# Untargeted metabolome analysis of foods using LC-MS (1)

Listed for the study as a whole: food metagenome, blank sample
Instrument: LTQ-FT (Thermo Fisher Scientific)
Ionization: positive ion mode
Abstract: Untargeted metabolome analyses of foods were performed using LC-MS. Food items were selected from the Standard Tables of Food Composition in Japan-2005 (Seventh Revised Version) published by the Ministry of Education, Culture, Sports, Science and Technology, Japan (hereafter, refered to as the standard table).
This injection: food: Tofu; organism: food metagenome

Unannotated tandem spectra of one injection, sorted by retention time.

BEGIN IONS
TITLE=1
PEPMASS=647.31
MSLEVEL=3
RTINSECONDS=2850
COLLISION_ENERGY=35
615.255 100
629.404 3
END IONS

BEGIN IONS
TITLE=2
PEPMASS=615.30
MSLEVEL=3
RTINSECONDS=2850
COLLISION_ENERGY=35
243.089 9
285.170 10
287.213 13
301.103 8
302.927 6
313.213 37
412.226 2
430.062 7
446.320 4
462.426 4
464.503 4
474.398 31
476.343 14
571.221 18
579.525 4
597.266 100
END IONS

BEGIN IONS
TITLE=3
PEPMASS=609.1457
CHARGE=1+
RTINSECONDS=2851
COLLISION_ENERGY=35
177.073 12
181.017 5
311.108 4
339.189 3
343.076 3
352.837 2
387.335 2
393.022 8
397.203 13
411.376 21
415.079 17
433.914 4
436.305 3
452.309 17
454.329 5
469.265 9
495.156 6
496.329 5
549.317 3
552.046 5
552.855 7
555.371 3
562.859 4
564.462 3
565.926 2
573.288 39
576.414 4
577.084 4
579.938 3
581.327 6
587.024 7
590.664 40
591.283 100
604.291 3
END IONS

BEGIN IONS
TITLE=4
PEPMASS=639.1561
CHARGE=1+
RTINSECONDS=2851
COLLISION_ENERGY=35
206.021 10
208.214 6
331.250 9
360.868 8
369.171 5
381.202 10
396.094 6
412.218 6
414.899 12
416.346 10
417.117 7
432.241 7
440.902 23
471.251 9
488.019 13
502.828 8
505.061 7
509.015 5
516.475 5
534.964 14
542.924 8
548.895 7
578.007 10
584.888 62
589.765 7
594.265 5
595.522 14
596.958 4
601.569 7
606.284 6
609.046 5
620.282 24
621.079 100
624.412 6
628.421 6
629.373 6
END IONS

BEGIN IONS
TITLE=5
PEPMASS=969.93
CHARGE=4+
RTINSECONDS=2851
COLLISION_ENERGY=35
916.210 17
918.585 20
919.221 10
922.764 22
923.434 72
932.667 10
936.933 12
937.723 10
940.268 10
940.965 9
945.023 27
946.184 13
946.870 12
950.937 17
951.903 11
952.901 9
954.572 10
958.213 25
1139.497 23
1186.920 14
1192.084 27
1196.125 11
1197.744 9
1201.111 57
1201.977 100
1236.123 9
1254.333 9
1259.295 22
1260.113 18
1268.690 8
1269.485 9
1896.733 11
1962.758 12
1974.665 10
1983.385 54
1984.853 27
END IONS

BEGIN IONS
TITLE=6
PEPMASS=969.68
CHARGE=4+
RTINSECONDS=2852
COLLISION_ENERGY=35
915.733 6
916.485 9
918.682 15
922.685 10
923.358 40
927.080 5
932.782 7
936.757 6
937.985 5
940.375 11
941.381 5
944.064 8
944.830 16
946.241 14
950.836 14
951.888 10
953.999 5
957.746 6
958.431 12
1139.268 12
1186.210 6
1192.207 19
1195.336 10
1196.093 7
1197.336 10
1201.538 100
1236.003 7
1243.209 7
1248.347 6
1259.307 24
1260.106 9
1268.733 9
1926.766 7
1964.738 11
1968.917 15
1984.686 7
END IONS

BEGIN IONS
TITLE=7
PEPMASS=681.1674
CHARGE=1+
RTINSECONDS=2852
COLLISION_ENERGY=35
271.054 15
519.150 100
540.413 2
END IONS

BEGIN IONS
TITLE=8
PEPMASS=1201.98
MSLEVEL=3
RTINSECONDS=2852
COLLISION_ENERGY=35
854.223 12
1002.874 22
1006.586 16
1018.510 13
1035.264 10
1056.597 12
1070.245 17
1082.701 10
1094.767 25
1119.651 21
1124.063 10
1124.872 17
1126.011 14
1128.552 15
1130.252 45
1131.015 32
1133.755 11
1138.751 17
1139.510 81
1140.217 49
1146.686 30
1147.290 10
1150.346 12
1155.988 16
1157.499 11
1159.697 15
1163.693 22
1168.241 14
1168.969 22
1169.642 12
1171.407 13
1172.506 14
1178.072 20
1183.151 21
1186.491 92
1187.457 100
END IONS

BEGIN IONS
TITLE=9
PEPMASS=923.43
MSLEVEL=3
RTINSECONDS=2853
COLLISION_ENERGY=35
264.321 7
335.556 9
475.031 6
484.560 5
494.207 10
506.315 3
825.135 31
851.309 62
852.151 34
868.851 22
874.251 37
883.301 58
886.378 61
887.844 21
890.039 44
891.678 100
894.292 17
894.933 37
896.775 43
897.824 39
899.275 30
900.271 61
901.000 4
903.963 32
905.377 45
906.737 11
911.650 80
914.353 4
END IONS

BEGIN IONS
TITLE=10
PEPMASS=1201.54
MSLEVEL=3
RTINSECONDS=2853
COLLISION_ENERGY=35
982.544 5
1023.522 4
1085.143 4
1094.189 11
1098.826 10
1109.589 5
1115.475 6
1118.465 22
1119.570 8
1124.112 6
1125.139 19
1130.032 7
1130.774 27
1133.675 14
1139.184 94
1139.958 32
1146.421 27
1149.764 31
1150.775 5
1152.069 4
1155.566 82
1156.443 7
1157.742 6
1159.730 9
1160.591 7
1168.586 5
1172.006 5
1175.010 12
1178.504 8
1181.478 8
1185.093 7
1186.351 100
1187.064 34
1187.770 4
1190.627 9
1191.715 31
END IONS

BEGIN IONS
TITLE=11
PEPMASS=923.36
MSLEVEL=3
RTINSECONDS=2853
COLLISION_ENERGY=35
783.028 11
815.850 43
849.062 27
866.943 26
880.505 53
887.288 41
887.906 53
894.172 47
898.103 49
900.090 100
900.694 11
904.031 40
905.940 37
907.362 38
908.463 39
911.508 30
912.293 57
914.028 59
END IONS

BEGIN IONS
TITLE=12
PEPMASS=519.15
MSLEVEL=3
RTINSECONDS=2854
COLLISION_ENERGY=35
271.076 100
433.133 12
501.274 2
END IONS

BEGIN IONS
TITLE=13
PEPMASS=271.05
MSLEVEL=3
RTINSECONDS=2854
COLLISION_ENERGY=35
153.211 13
165.044 4
187.404 8
197.129 6
215.029 100
243.071 25
253.341 4
END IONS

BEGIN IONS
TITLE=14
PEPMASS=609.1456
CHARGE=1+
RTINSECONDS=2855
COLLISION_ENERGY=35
176.983 15
181.206 4
206.801 3
313.312 3
329.043 9
361.316 4
411.154 11
415.047 20
433.430 3
447.473 6
452.210 2
454.121 2
477.268 5
520.943 4
522.061 2
533.316 4
535.312 4
545.642 4
549.216 11
550.144 3
555.196 6
561.609 5
563.036 7
565.230 4
566.050 2
573.194 15
576.887 6
579.493 3
581.053 4
582.408 2
589.357 2
590.593 31
591.270 100
END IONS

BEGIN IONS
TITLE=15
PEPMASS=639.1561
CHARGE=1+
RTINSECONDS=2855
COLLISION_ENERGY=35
207.061 16
207.887 8
261.097 2
304.187 7
327.067 7
332.081 3
333.110 3
342.358 3
345.101 5
350.099 4
351.295 3
387.055 8
413.001 3
453.077 6
454.547 4
463.139 5
486.745 5
487.388 9
496.876 3
513.365 11
535.054 15
547.352 2
574.588 7
584.385 10
592.471 10
593.407 5
598.142 2
603.241 9
606.655 3
607.423 3
611.218 6
620.478 6
621.147 100
621.805 3
624.835 4
629.894 6
END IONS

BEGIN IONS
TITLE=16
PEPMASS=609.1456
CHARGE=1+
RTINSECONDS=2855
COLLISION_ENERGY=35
177.143 7
182.185 3
241.295 2
282.155 11
303.010 8
352.172 5
362.278 6
394.152 3
404.255 3
405.929 5
415.121 9
416.014 2
446.325 3
452.251 9
453.100 6
458.092 4
463.305 7
480.367 11
481.096 19
514.260 7
523.650 15
550.562 3
559.926 16
561.134 3
562.924 4
573.410 28
577.450 11
578.068 6
580.894 4
591.359 85
592.208 100
593.323 3
600.932 10
END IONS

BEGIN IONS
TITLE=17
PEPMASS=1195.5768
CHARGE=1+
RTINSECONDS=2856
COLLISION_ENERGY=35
582.103 29
616.380 18
638.850 27
657.917 50
697.280 34
723.302 15
756.295 55
776.427 9
817.959 15
850.685 14
1000.470 31
1015.619 13
1027.546 10
1028.289 100
1029.330 37
1045.230 73
1046.298 86
1050.779 49
1062.340 25
1063.429 83
1096.697 9
1127.295 40
1132.714 9
1161.570 15
1166.328 20
1176.583 41
1177.459 88
1178.749 13
1181.933 16
END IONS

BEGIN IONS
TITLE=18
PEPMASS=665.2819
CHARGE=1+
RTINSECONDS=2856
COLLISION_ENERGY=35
615.565 5
616.339 23
630.373 3
633.296 3
634.213 12
647.332 18
648.312 100
END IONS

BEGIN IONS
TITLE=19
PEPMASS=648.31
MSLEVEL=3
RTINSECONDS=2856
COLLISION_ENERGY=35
615.794 22
616.398 100
630.413 2
END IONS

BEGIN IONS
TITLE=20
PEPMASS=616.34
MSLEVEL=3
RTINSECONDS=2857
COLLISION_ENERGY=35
244.222 2
285.079 10
286.107 7
286.884 5
293.148 3
299.111 2
302.216 2
303.209 3
304.299 14
309.243 3
313.171 11
314.191 23
330.386 2
332.367 3
402.231 2
430.345 2
431.260 2
432.132 3
445.199 5
462.674 6
474.229 5
475.305 16
476.184 13
477.227 16
572.143 28
574.041 12
598.368 100
END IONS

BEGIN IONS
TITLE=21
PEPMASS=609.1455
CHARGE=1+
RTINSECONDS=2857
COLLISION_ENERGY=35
187.102 2
217.218 3
316.179 8
324.824 3
348.177 5
355.194 3
358.244 3
361.183 3
375.198 11
396.978 4
408.281 2
409.452 4
412.246 3
415.049 12
416.142 4
431.903 4
436.533 4
452.330 3
453.326 9
463.256 7
464.473 3
469.334 4
470.169 7
475.149 3
481.289 50
485.443 7
547.261 3
557.368 3
566.861 14
573.242 38
574.180 9
577.485 6
578.336 5
588.145 3
591.483 100
592.383 35
END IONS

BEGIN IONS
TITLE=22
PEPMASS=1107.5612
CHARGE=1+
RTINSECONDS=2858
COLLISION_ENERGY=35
423.268 6
439.252 7
465.500 3
486.290 2
544.420 8
608.301 2
692.347 3
693.580 4
704.364 3
763.472 14
794.981 7
900.310 3
920.677 3
934.306 7
951.700 17
955.233 100
955.980 6
965.636 19
991.885 10
1032.342 22
1039.898 3
1048.638 15
1064.590 13
1071.709 3
1089.545 5
1098.959 7
END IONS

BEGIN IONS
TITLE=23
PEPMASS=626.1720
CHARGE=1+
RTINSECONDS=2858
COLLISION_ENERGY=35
299.333 19
312.760 14
318.033 16
415.073 17
438.817 35
467.684 26
477.022 15
486.332 22
497.410 43
499.424 17
526.924 18
528.153 33
534.076 30
536.359 15
537.889 82
539.675 65
546.421 45
549.014 44
550.181 32
552.074 91
560.453 53
561.580 34
563.417 48
577.168 13
580.514 38
582.443 68
583.258 62
589.308 30
590.911 15
594.013 45
602.823 38
603.717 52
607.542 49
608.583 50
611.893 86
612.539 100
END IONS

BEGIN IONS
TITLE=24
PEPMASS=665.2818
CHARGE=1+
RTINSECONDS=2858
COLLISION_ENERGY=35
615.685 9
616.419 17
633.365 5
634.248 13
647.395 28
648.332 100
END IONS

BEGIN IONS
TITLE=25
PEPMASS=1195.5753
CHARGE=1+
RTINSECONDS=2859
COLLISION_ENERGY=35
498.102 6
553.164 6
740.322 6
745.062 7
758.331 3
768.754 9
787.263 6
797.293 3
856.498 4
859.630 9
860.488 41
891.446 2
916.055 5
982.641 5
986.683 3
1000.275 17
1002.422 5
1018.640 11
1027.817 22
1028.696 26
1029.430 16
1042.825 40
1045.591 100
1046.402 76
1047.376 15
1062.037 8
1063.471 15
1132.119 9
1151.153 16
1159.363 14
1177.374 33
1178.496 4
END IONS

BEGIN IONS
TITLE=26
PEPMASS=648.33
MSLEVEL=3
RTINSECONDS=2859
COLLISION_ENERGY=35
616.193 100
630.390 3
END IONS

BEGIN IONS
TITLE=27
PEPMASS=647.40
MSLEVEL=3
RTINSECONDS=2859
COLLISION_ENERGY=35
287.192 6
615.389 100
616.386 3
629.285 11
630.617 4
END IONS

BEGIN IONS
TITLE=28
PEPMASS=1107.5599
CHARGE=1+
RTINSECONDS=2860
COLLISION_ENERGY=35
457.333 53
592.404 12
853.797 21
959.707 14
972.714 10
999.202 9
1081.574 100
1090.127 39
END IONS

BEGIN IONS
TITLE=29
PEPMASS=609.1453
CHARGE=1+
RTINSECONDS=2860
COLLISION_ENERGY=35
249.294 27
268.124 5
295.273 35
315.105 18
354.998 8
361.407 6
373.338 26
389.170 6
398.094 14
414.113 8
415.192 25
428.446 6
445.395 35
446.520 18
452.410 12
468.373 18
469.397 8
481.536 66
507.459 7
566.212 25
567.613 34
573.043 22
574.492 35
575.966 10
587.010 36
591.196 100
591.989 37
593.523 9
END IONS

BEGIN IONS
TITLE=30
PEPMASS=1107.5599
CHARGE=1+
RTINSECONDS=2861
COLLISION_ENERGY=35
357.826 100
440.314 12
955.822 47
956.467 21
END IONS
